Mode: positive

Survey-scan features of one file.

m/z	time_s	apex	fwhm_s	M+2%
151.041	42	1.3e2	4	-
110.002	43	7.9e2	3	-
182.967	43	3.7e2	4	-
200.978	43	3.4e2	4	-
640.891	43	3.2e2	4	-
254.948	43	3.0e2	4	-
213.921	43	2.8e2	4	-
112.008	43	2.8e2	5	-
638.893	43	2.7e2	3	-
669.847	43	2.4e2	3	-
671.846	43	2.4e2	4	-
639.894	43	2.3e2	4	-
641.885	43	2.2e2	3	-
413.888	43	2.2e2	4	-
670.847	43	2.0e2	3	-
382.935	43	2.0e2	4	-
642.882	43	1.8e2	3	-
672.840	43	1.5e2	4	36
384.934	43	1.5e2	4	-
643.878	43	1.4e2	4	-
183.969	43	1.3e2	3	-
299.906	43	1.2e2	4	-
201.982	43	1.2e2	4	-
202.978	43	1.1e2	4	-
112.973	43	1.1e2	3	-
524.913	43	9.0e1	3	-
223.992	43	4.9e2	5	-
140.965	43	3.1e2	4	-
111.012	43	2.9e2	5	-
112.010	43	2.8e2	5	-
225.992	43	1.8e2	3	-
224.997	43	1.6e2	5	-
128.024	43	1.5e2	5	-
268.953	43	1.4e2	4	-
184.966	43	1.3e2	4	-
414.891	43	1.2e2	4	-
415.887	43	1.1e2	4	-
444.837	43	1.1e2	4	-
214.920	43	8.6e1	3	-
410.928	43	8.5e1	4	-
702.801	43	8.3e1	4	-
114.991	44	1.6e2	4	-
231.932	44	1.2e2	4	-
414.884	44	1.0e2	5	-
274.880	47	3.3e2	3	-
442.803	47	2.3e2	3	-
190.918	47	1.2e2	3	-
542.737	47	8.3e2	3	-
380.774	47	2.8e2	2	-
291.858	47	1.1e2	3	-
290.850	48	2.8e3	3	-
206.885	48	1.7e3	3	-
122.926	48	1.0e3	3	-
292.852	48	9.2e2	3	-
458.775	48	6.5e2	3	-
208.890	48	5.1e2	3	-
544.738	48	4.1e2	3	-
460.775	48	3.2e2	3	-
124.928	48	2.1e2	3	-
374.815	48	1.5e2	3	-
294.854	48	1.2e2	2	-
546.735	48	1.0e2	3	-
880.582	48	9.1e1	2	-
208.977	49	1.1e3	2	-
112.899	49	5.3e2	2	-
114.897	49	2.7e2	2	-
210.979	49	1.8e2	2	-
175.123	49	3.4e2	2	-
204.876	49	1.4e2	2	-
104.103	50	6.2e2	2	-
222.035	50	2.0e2	2	-
340.811	50	7.5e1	2	-
105.115	50	8.3e1	3	-
258.117	51	1.1e2	3	-
305.142	51	9.7e1	4	-
148.060	51	6.1e2	3	-
102.057	51	1.5e2	3	-
184.079	51	9.8e1	4	-
147.079	52	4.1e2	4	-
215.023	52	1.8e2	2	-
104.073	52	1.3e2	2	-
219.032	53	1.7e2	4	-
455.121	53	8.7e2	3	-
138.056	54	3.4e2	3	-
293.067	54	9.0e2	2	-
116.070	55	5.6e2	2	-
263.021	55	4.5e2	8	-
148.064	55	3.9e2	5	-
490.186	55	4.1e2	4	-
489.200	55	2.6e2	4	-
348.074	56	8.3e2	3	-
543.138	56	7.7e2	3	-
276.122	56	6.7e2	2	-
325.118	56	5.4e2	2	-
335.069	56	4.2e2	2	-
343.129	56	2.8e2	3	-
127.042	56	2.7e2	3	-
277.115	56	2.0e2	3	-
145.054	56	1.7e2	3	-
123.059	56	1.5e2	2	-
685.244	56	1.1e2	2	-
163.063	56	1.1e2	4	-
161.098	56	1.1e2	3	-
289.097	56	1.0e2	3	-
217.136	56	8.5e1	3	-
503.213	56	1.9e2	3	-
484.123	56	1.2e2	4	-
1407.443	56	1.2e2	3	-
174.081	56	1.1e2	2	-
516.200	56	8.3e1	3	-
643.175	56	8.0e1	3	-
381.071	57	3.3e3	8	-
382.086	57	7.3e2	6	-
383.086	57	5.8e2	7	-
723.205	57	4.8e2	4	-
365.111	57	4.0e2	7	-
1065.327	57	1.9e2	4	-
476.173	57	1.2e2	4	-
514.137	57	7.7e1	3	-
460.208	57	4.3e2	3	-
118.088	58	2.7e2	4	-
277.039	58	1.4e2	9	-
797.143	58	8.5e1	4	-
517.014	59	1.1e2	8	-
623.069	59	7.5e1	3	-
242.994	60	3.7e2	4	-
859.137	60	7.7e1	4	-
276.126	74	1.3e2	6	-
276.122	74	1.3e2	5	-
118.088	79	2.5e2	3	-
277.034	79	1.1e2	4	-
348.072	80	9.4e2	4	-
364.073	80	9.9e1	3	-
277.040	80	8.8e1	10	-
161.096	80	8.7e1	3	-
217.137	80	8.3e1	4	-
150.062	86	1.7e2	6	-
133.036	86	1.1e2	6	-
449.980	89	1.0e2	5	-
169.017	90	2.3e2	5	-
242.995	90	2.1e2	5	14
113.028	90	8.9e1	4	-
125.027	90	7.9e1	4	-
462.984	90	7.7e1	3	-
450.986	90	7.5e1	3	-
393.988	91	3.4e2	4	-
440.990	91	8.5e1	4	-
437.980	91	3.0e2	5	-
438.987	91	2.5e2	4	-
139.006	91	2.4e2	5	-
157.017	91	7.7e1	6	-
129.020	92	2.5e2	5	-
337.095	93	2.2e2	4	-
123.046	108	3.0e2	6	-
322.088	109	4.4e2	3	-
643.176	109	3.0e2	3	-
514.132	109	9.9e1	3	-
322.594	109	1.3e2	3	-
130.053	109	8.3e1	4	-
330.068	109	8.1e1	3	-
113.037	111	9.8e1	3	-
182.080	113	7.0e2	5	-
165.056	113	5.0e2	4	-
613.166	113	3.5e2	3	15
136.078	113	3.1e2	5	-
183.090	113	1.1e2	4	-
147.048	113	1.0e2	5	-
484.124	113	1.0e2	3	-
308.086	113	8.9e1	5	-
307.083	113	3.7e2	3	-
101.025	113	1.4e2	5	-
269.167	113	8.1e1	4	-
346.059	114	8.4e1	4	-
348.076	117	3.1e2	3	-
132.101	118	4.6e2	4	-
269.114	119	3.4e2	2	-
136.064	119	3.4e2	3	-
132.099	123	6.6e2	3	-
152.061	123	1.3e2	4	-
133.109	123	9.1e1	4	-
346.118	127	1.7e2	3	-
229.160	130	1.0e2	5	-
481.113	131	7.8e1	4	-
261.153	131	1.3e2	3	-
568.146	132	1.1e2	6	-
158.966	134	8.4e1	8	-
538.135	138	1.6e2	3	-
247.133	148	1.2e2	2	-
350.000	151	2.3e2	2	-
121.088	153	1.7e2	3	-
120.076	153	7.7e2	2	-
167.095	153	2.1e2	4	-
131.052	153	9.9e1	4	-
137.064	155	9.0e1	3	-
368.104	157	9.7e1	3	-
384.122	158	2.0e2	3	-
370.002	159	8.8e1	4	-
203.145	159	7.8e1	2	-
281.156	161	1.3e2	3	-
220.120	162	5.3e2	2	-
